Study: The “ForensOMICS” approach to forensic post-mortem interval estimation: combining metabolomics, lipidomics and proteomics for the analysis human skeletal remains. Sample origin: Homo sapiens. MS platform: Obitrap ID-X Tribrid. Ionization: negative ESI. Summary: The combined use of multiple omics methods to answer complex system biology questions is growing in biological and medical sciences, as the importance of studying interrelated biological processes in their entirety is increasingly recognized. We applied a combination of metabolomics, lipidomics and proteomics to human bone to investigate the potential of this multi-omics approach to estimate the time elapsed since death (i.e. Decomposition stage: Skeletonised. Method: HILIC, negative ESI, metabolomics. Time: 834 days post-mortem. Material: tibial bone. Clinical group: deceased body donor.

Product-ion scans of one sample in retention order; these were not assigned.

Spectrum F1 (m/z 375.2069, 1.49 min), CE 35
mass | Int.
62.2845 | 15
63.2136 | 17
66.2918 | 15
87.4393 | 21
87.5686 | 16
100.8923 | 18
102.9563 | 25
121.6809 | 17
142.5942 | 15
146.6291 | 16
150.4557 | 17
173.4011 | 61
173.4104 | 100
181.6448 | 17
184.3678 | 15
354.5202 | 20

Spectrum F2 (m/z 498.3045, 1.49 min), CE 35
mass | Int.
78.9913 | 57
93.9776 | 50
117.0758 | 42
280.2667 | 54
362.1493 | 55
379.9718 | 56
431.0410 | 49
480.2970 | 78
498.3050 | 100

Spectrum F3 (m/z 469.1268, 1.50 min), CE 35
mass | Int.
92.9961 | 25
184.0429 | 23
315.0599 | 33
333.0721 | 83
343.0601 | 25
423.1216 | 100

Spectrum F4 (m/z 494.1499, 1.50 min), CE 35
mass | Int.
69.0254 | 47
75.9292 | 41
316.0491 | 64
358.0940 | 95
448.1476 | 100

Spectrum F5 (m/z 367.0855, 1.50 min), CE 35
mass | Int.
61.0631 | 74
62.9110 | 71
70.0502 | 81
131.1754 | 67
229.1857 | 84
323.0961 | 100

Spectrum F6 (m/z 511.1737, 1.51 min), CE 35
mass | Int.
127.0934 | 11
128.8420 | 11
130.0486 | 12
141.0848 | 11
182.8492 | 11
288.8062 | 11
315.0614 | 31
333.0716 | 100
348.8325 | 12
451.7345 | 12
465.1684 | 89

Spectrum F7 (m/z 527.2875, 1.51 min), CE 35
mass | Int.
115.9448 | 13
266.2171 | 13
295.7212 | 11
391.2326 | 100
481.2829 | 22
519.3322 | 16

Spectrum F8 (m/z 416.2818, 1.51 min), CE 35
mass | Int.
84.0085 | 100
163.8953 | 61
187.0980 | 71
209.8419 | 70
231.0757 | 61
301.8243 | 60
333.0656 | 70

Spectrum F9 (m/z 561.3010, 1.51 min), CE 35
mass | Int.
83.0341 | 36
86.8662 | 30
93.0809 | 35
112.9849 | 100
142.8817 | 32
214.1452 | 35
499.4997 | 35

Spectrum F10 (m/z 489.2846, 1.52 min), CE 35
mass | Int.
68.9953 | 22
91.4800 | 5
105.7002 | 6
112.9849 | 100
173.4038 | 45
178.6061 | 6
475.7853 | 7

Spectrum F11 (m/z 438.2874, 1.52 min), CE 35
mass | Int.
119.8980 | 86
142.9090 | 93
180.1323 | 100
245.8047 | 86
249.7258 | 80

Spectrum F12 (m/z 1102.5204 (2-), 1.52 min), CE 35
mass | Int.
173.4089 | 100
233.1225 | 17
297.3973 | 18
440.7721 | 19
705.3071 | 18
1078.9954 | 27

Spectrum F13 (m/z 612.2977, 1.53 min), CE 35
mass | Int.
109.9470 | 17
112.9850 | 100
116.0252 | 14
148.0291 | 13
309.0948 | 15
357.8654 | 14
407.8000 | 14
416.2872 | 16
440.3357 | 13
467.2852 | 14
480.2961 | 15
513.2174 | 15
526.2448 | 16
568.4050 | 21

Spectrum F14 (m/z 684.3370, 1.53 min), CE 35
mass | Int.
112.9848 | 100
176.9680 | 12
209.9453 | 12
251.9678 | 13
380.4212 | 14
425.7188 | 13
454.2515 | 14
572.3897 | 15

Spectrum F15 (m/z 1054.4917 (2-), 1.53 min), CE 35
mass | Int.
156.7845 | 7
173.4023 | 100
173.4119 | 43
201.8566 | 8
278.0233 | 8
447.5948 | 9
568.2461 | 8
609.5947 | 9
945.6762 | 9
1054.4985 | 31
1133.1241 | 10
1600.5686 | 9

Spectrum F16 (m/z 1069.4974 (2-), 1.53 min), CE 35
mass | Int.
173.4068 | 100
200.0392 | 15
236.4462 | 13
278.2381 | 16
372.0034 | 15
473.2128 | 20
687.3471 | 16
696.8806 | 17
706.2036 | 14
757.4210 | 14
870.5270 | 15
1069.4969 | 92
1361.1488 | 17

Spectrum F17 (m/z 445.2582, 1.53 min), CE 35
mass | Int.
68.9952 | 39
112.9849 | 100

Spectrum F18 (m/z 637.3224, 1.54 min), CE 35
mass | Int.
112.9848 | 100
153.8779 | 22
195.8012 | 23
218.9135 | 25
284.9550 | 27
394.7456 | 26
482.6679 | 26
548.1273 | 25

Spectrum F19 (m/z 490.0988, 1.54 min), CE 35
mass | Int.
68.9952 | 34
83.0795 | 7
112.9849 | 100
150.8312 | 9
192.1230 | 7
246.9194 | 8
340.6880 | 8
439.4298 | 9

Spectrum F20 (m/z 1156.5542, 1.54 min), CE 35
mass | Int.
123.8872 | 44
222.9798 | 70
237.9684 | 69
332.9886 | 74
348.2950 | 68
358.0120 | 74
394.3044 | 70
421.1518 | 67
427.1365 | 73
593.9333 | 87
972.7518 | 75
1156.5557 | 100

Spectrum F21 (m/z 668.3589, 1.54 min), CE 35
mass | Int.
112.9848 | 100
158.1826 | 38
224.2130 | 35
243.1729 | 35
301.2469 | 43
405.2547 | 41
439.4850 | 38
473.7403 | 42
538.8347 | 39

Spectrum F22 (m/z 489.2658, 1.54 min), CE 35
mass | Int.
68.9952 | 32
112.9849 | 100
430.1043 | 15
445.1278 | 5

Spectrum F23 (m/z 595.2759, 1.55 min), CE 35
mass | Int.
96.1313 | 44
112.9850 | 100
194.8524 | 46
241.1599 | 50
259.2356 | 44
308.0418 | 42
315.1161 | 46
330.2514 | 46
433.3600 | 49
531.2538 | 55

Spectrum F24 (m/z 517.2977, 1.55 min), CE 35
mass | Int.
70.8898 | 9
112.9849 | 100
114.9686 | 9
231.1527 | 9
310.8384 | 9
324.3830 | 9
410.0183 | 9

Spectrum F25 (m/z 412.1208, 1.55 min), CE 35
mass | Int.
68.9953 | 39
112.9850 | 100
159.9325 | 5
174.0283 | 6
189.2169 | 5
190.8938 | 6
388.8352 | 6

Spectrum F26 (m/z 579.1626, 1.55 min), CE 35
mass | Int.
85.9010 | 36
106.9114 | 33
112.9849 | 100
252.2584 | 30

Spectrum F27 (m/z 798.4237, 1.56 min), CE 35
mass | Int.
86.1083 | 37
88.0726 | 40
99.1081 | 46
109.0901 | 47
112.9848 | 88
119.8557 | 50
124.9789 | 60
149.8627 | 57
152.9560 | 62
159.1548 | 68
160.8647 | 62
221.2326 | 70
240.8383 | 71
303.2175 | 85
614.5648 | 87
654.0114 | 100
687.8505 | 85

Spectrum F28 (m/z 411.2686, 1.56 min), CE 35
mass | Int.
112.9848 | 100
345.8955 | 58
364.8237 | 59
391.7308 | 71

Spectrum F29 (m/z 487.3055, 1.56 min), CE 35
mass | Int.
68.9952 | 26
112.9849 | 100
135.9100 | 7
136.9243 | 7
215.0218 | 9
346.6913 | 9
394.2868 | 10

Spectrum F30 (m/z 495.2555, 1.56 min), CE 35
mass | Int.
70.0420 | 8
85.0626 | 8
112.9849 | 15
149.8747 | 8
167.0836 | 9
211.7574 | 8
238.0392 | 9
281.0532 | 9
286.7888 | 9
300.7545 | 9
412.1342 | 8
493.1589 | 8
495.2560 | 100

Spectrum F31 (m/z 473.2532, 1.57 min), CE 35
mass | Int.
68.9952 | 34
81.1039 | 7
112.9850 | 100
143.8865 | 7
154.9891 | 7
251.0663 | 6
296.0310 | 7
372.4077 | 7
412.9357 | 7

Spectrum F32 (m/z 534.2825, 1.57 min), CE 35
mass | Int.
83.9110 | 51
103.0393 | 77
184.9443 | 58
214.9429 | 58
332.9004 | 62
498.3028 | 100

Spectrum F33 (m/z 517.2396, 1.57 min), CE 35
mass | Int.
112.9850 | 100
223.1195 | 4
517.2398 | 38

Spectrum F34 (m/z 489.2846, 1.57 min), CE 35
mass | Int.
68.9953 | 23
112.9849 | 100
430.1039 | 24
445.1263 | 5

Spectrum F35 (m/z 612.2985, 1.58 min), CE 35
mass | Int.
104.1076 | 10
112.9850 | 100
137.9782 | 10
226.9489 | 12
285.1546 | 12
471.2214 | 10
568.3122 | 17

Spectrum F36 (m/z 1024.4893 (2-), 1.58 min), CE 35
mass | Int.
156.7688 | 12
173.4085 | 100
190.5531 | 13
197.4651 | 12
225.7742 | 13
254.2070 | 14
287.1450 | 14
395.6950 | 15
495.7278 | 16
920.0332 | 18
977.9753 | 26
978.4926 | 17
1000.9702 | 16
1001.0991 | 23
1174.0107 | 21
1901.6407 | 17

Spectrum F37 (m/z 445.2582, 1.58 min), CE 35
mass | Int.
68.9952 | 36
112.9850 | 100

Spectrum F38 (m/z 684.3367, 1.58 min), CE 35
mass | Int.
112.9849 | 100
265.1060 | 13
310.7152 | 16
456.7362 | 15
475.2236 | 15

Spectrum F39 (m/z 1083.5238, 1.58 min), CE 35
mass | Int.
115.0529 | 22
115.1376 | 24
189.1651 | 32
271.7544 | 33
335.6972 | 38
425.2484 | 50
431.0874 | 32
647.9885 | 50
728.9293 | 38
1083.5201 | 100

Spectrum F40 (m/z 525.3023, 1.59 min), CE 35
mass | Int.
90.0678 | 5
112.9852 | 6
142.0834 | 5
145.8372 | 4
167.1307 | 5
283.1762 | 10
299.2071 | 8
302.9384 | 6
337.1880 | 10
429.8604 | 5
441.2232 | 6
442.1731 | 5
460.8453 | 5
471.6841 | 5
525.3029 | 100

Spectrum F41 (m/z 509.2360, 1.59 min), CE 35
mass | Int.
77.1086 | 14
112.9850 | 17
283.1395 | 24
509.2335 | 100

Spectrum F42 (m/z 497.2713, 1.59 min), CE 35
mass | Int.
112.9853 | 7
114.0551 | 6
118.1049 | 6
164.0345 | 17
225.1349 | 9
229.1302 | 6
250.8208 | 7
266.8019 | 6
337.0378 | 6
347.2643 | 6
497.2718 | 100

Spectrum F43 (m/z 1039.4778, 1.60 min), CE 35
mass | Int.
125.1293 | 25
127.8496 | 24
135.8789 | 26
142.8650 | 26
202.2014 | 31
233.2203 | 37
322.9510 | 37
348.2733 | 40
392.6766 | 38
393.1506 | 37
427.4828 | 34
438.8310 | 35
468.1395 | 37
557.4281 | 38
993.4832 | 55
1039.4890 | 100

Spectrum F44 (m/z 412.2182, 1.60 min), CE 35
mass | Int.
68.9952 | 42
112.9849 | 100
186.1242 | 4
412.2182 | 22

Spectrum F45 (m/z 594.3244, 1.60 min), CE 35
mass | Int.
112.9850 | 7
119.9319 | 6
153.0665 | 9
156.8077 | 7
171.1290 | 6
171.1879 | 6
212.9962 | 8
279.2145 | 8
305.7298 | 7
424.6738 | 6
501.1388 | 8
518.2432 | 32
548.2523 | 22
594.3239 | 100

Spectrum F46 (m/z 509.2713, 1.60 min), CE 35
mass | Int.
113.0714 | 5
166.9149 | 4
213.2407 | 4
265.1653 | 5
279.9704 | 4
280.2875 | 4
283.1758 | 6
355.9363 | 4
369.7445 | 4
463.2295 | 4
481.8495 | 4
484.9702 | 5
509.2712 | 100

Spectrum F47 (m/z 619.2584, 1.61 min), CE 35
mass | Int.
103.0396 | 62
125.1504 | 27
252.2406 | 28
277.9378 | 34
393.8225 | 35
407.7534 | 34
451.1980 | 35
523.5407 | 32
581.3069 | 46
583.2791 | 40
583.3419 | 34
619.2589 | 100

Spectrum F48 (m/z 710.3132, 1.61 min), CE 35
mass | Int.
112.9855 | 40
150.0923 | 16
169.0982 | 16
186.0894 | 15
350.2842 | 17
385.7922 | 17
397.2231 | 16
404.3550 | 19
419.7314 | 15
664.3420 | 44
680.3079 | 100

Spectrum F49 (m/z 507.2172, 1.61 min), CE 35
mass | Int.
69.9239 | 44
82.9830 | 47
99.1182 | 44
112.9851 | 58
141.1192 | 41
175.0970 | 100
425.7810 | 50
432.0878 | 50
483.5188 | 48
498.0634 | 52

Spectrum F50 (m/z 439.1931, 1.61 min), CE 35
mass | Int.
112.9851 | 100
119.0811 | 66
141.0867 | 68
148.0337 | 70
223.1193 | 88

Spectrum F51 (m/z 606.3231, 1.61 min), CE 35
mass | Int.
96.9597 | 10
172.0594 | 7
180.0814 | 7
186.1235 | 13
307.3784 | 7
380.2291 | 16
560.2818 | 10
606.3235 | 100

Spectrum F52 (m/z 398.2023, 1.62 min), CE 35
mass | Int.
63.9686 | 18
112.9850 | 28
146.9347 | 16
198.1237 | 17
333.9891 | 16
398.2023 | 100

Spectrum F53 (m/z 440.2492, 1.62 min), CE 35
mass | Int.
68.9953 | 35
93.9838 | 17
112.9849 | 100
127.0506 | 21
200.8754 | 15
205.1935 | 17
310.0283 | 15
316.9801 | 27
377.1925 | 19
395.2033 | 49

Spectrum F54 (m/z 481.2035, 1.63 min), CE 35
mass | Int.
112.9851 | 100
142.1144 | 36
176.9582 | 44
286.0870 | 37
287.8261 | 38
415.1963 | 67
435.1988 | 48

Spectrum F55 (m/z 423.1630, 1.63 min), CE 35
mass | Int.
89.0238 | 100
90.0272 | 20
121.0288 | 22
141.0383 | 16
154.0680 | 19
202.2071 | 21
293.1017 | 61
423.1684 | 19

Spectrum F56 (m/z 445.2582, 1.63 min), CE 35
mass | Int.
68.9952 | 37
112.9850 | 100
380.9747 | 5

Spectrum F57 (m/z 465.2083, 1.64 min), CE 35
mass | Int.
72.0120 | 33
86.9933 | 32
89.0239 | 100
112.9849 | 38
123.9265 | 27
136.0407 | 28
153.0660 | 53
184.1080 | 32
240.7640 | 34
387.2127 | 27
419.2035 | 62
427.2303 | 42
465.2090 | 48

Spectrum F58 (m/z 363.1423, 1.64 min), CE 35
mass | Int.
61.9878 | 4
118.9919 | 31
168.9885 | 84
297.1554 | 11
318.9783 | 100
327.1659 | 14

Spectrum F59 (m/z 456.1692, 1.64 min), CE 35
mass | Int.
71.9942 | 9
96.9308 | 9
101.1062 | 8
109.8996 | 11
110.0244 | 10
112.9850 | 65
113.0709 | 9
127.0507 | 15
133.1585 | 9
186.9625 | 10
240.8445 | 10
366.1772 | 17
386.4049 | 10
392.7498 | 9
410.1695 | 17
410.2028 | 100
410.2400 | 21
415.8679 | 10

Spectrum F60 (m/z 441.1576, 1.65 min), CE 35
mass | Int.
68.9952 | 28
112.9849 | 100
124.0593 | 6
129.9366 | 7
153.0664 | 13
211.2553 | 7
316.9835 | 8
395.2040 | 71
